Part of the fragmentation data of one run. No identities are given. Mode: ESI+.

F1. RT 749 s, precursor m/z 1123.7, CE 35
WEAK (up to 20%): [994.6, 995.7, 1037.7, 1067.7, 1095.6, 1106.7, 1107.7]
STRONG (over 20%): [1065.6, 1066.7, 1105.7]

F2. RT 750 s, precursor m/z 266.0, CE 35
STRONG (over 20%): [249.0]

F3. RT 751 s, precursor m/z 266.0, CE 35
STRONG (over 20%): [249.0]

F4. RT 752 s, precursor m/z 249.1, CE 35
WEAK (up to 20%): [101.1, 117.0, 175.0, 231.0]
STRONG (over 20%): [114.9, 173.0]

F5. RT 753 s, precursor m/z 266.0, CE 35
STRONG (over 20%): [249.1]

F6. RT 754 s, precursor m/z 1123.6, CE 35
WEAK (up to 20%): [994.6, 995.6, 1037.6, 1067.7, 1095.6, 1106.6, 1107.6]
STRONG (over 20%): [1065.6, 1066.6, 1105.6]

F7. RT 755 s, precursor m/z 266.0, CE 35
STRONG (over 20%): [249.2]

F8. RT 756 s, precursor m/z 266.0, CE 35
STRONG (over 20%): [249.2]

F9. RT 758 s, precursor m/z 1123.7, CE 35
WEAK (up to 20%): [863.4, 994.7, 995.6, 1037.5, 1038.6, 1067.6, 1095.7, 1106.7, 1107.8]
STRONG (over 20%): [1065.6, 1066.6, 1105.7]

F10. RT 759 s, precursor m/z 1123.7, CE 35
WEAK (up to 20%): [994.5, 995.6, 1037.6, 1067.7, 1106.7, 1107.7]
STRONG (over 20%): [1065.6, 1066.7, 1105.6]

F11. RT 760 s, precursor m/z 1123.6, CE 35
WEAK (up to 20%): [994.6, 995.5, 1037.6, 1067.6, 1106.7, 1107.8]
STRONG (over 20%): [1065.6, 1066.6, 1105.6]

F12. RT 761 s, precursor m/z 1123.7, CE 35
WEAK (up to 20%): [994.6, 995.6, 1037.7, 1067.6, 1106.7, 1107.7]
STRONG (over 20%): [1065.6, 1066.6, 1105.7]

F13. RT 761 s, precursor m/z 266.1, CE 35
STRONG (over 20%): [249.1]

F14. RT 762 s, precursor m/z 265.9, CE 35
STRONG (over 20%): [249.1]

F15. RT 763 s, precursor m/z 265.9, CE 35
STRONG (over 20%): [249.1]

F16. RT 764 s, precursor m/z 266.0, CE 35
STRONG (over 20%): [249.1]

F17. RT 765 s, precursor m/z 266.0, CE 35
STRONG (over 20%): [249.1]

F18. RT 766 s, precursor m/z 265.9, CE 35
STRONG (over 20%): [249.1]

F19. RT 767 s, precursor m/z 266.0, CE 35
STRONG (over 20%): [249.0]

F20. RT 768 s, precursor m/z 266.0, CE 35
STRONG (over 20%): [249.1]

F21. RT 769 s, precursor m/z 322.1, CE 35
WEAK (up to 20%): [158.0, 176.1, 194.1, 233.1, 304.1]
STRONG (over 20%): [193.0]

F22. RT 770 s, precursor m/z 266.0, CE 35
STRONG (over 20%): [249.0]

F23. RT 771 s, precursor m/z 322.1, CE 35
WEAK (up to 20%): [158.0, 176.0, 194.2, 233.1, 304.1]
STRONG (over 20%): [193.1]

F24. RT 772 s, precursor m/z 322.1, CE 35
WEAK (up to 20%): [158.0, 176.0, 194.1, 233.1, 304.2]
STRONG (over 20%): [193.0]

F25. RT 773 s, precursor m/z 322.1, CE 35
WEAK (up to 20%): [158.1, 176.0, 194.1, 233.1, 304.1]
STRONG (over 20%): [193.0]

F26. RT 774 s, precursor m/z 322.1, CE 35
WEAK (up to 20%): [158.0, 176.0, 194.0, 233.1, 304.0]
STRONG (over 20%): [193.0]

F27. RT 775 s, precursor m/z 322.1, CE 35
WEAK (up to 20%): [158.0, 176.0, 194.0, 233.0, 304.1]
STRONG (over 20%): [193.0]

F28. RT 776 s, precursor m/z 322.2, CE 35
WEAK (up to 20%): [158.0, 175.1, 176.0, 194.1, 233.0, 304.1]
STRONG (over 20%): [193.0]

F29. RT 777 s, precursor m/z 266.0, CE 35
STRONG (over 20%): [249.0]

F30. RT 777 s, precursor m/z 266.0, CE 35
STRONG (over 20%): [249.0]

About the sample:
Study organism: Lotus japonicus
MS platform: LTQ-FT (Thermo Fisher Scientific)
Sample: tissue: stem; ecotype: MG-20; organism: Lotus japonicus
Data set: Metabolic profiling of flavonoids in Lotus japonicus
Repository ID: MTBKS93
